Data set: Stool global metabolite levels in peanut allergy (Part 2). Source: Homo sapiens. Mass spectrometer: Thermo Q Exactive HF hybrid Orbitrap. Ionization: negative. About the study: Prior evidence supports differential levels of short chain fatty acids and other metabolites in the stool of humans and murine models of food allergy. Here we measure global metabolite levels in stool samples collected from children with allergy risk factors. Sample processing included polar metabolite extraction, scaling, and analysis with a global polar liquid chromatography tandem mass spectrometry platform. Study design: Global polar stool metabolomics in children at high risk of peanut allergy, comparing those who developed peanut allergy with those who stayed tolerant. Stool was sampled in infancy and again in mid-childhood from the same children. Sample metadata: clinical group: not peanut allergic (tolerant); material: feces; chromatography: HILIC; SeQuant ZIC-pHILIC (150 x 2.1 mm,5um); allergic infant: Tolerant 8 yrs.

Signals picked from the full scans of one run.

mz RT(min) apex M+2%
369.2279 3.56 3.5e5 -
112.9845 3.59 5.0e8 -
68.9946 3.59 1.6e7 -
174.9853 3.59 1.2e7 -
227.1285 3.59 4.8e6 -
407.2798 3.59 4.0e6 -
243.1142 3.59 2.2e6 -
202.1281 3.59 1.7e6 -
305.1684 3.59 1.5e6 -
321.1815 3.59 1.2e6 -
242.1068 3.59 9.1e5 -
208.1281 3.59 9.1e5 -
232.0587 3.59 7.5e5 -
112.6999 3.59 7.2e5 -
257.1754 3.59 6.9e5 -
113.2701 3.59 6.6e5 -
196.0932 3.59 5.8e5 -
302.1449 3.59 5.6e5 -
251.1286 3.59 5.4e5 -
169.7703 3.59 5.0e5 -
330.2033 3.59 5.0e5 -
149.0887 3.59 4.6e5 -
271.1544 3.59 4.0e5 -
257.4762 3.59 3.8e5 -
319.1300 3.59 3.8e5 -
183.1021 3.59 3.6e5 -
503.3375 3.59 3.6e5 -
179.1140 3.59 3.5e5 -
166.0808 3.59 3.5e5 -
323.1609 3.62 2.1e6 -
193.0865 3.62 1.0e6 -
113.0063 3.66 4.7e6 -
146.0240 3.66 7.9e5 -
127.0756 3.68 4.6e5 -
150.0966 3.68 3.9e5 -
144.0447 3.74 1.1e6 -
172.0973 3.74 1.0e6 -
131.0703 3.77 2.7e7 -
165.0549 3.77 1.4e7 -
134.0060 3.77 4.7e6 2
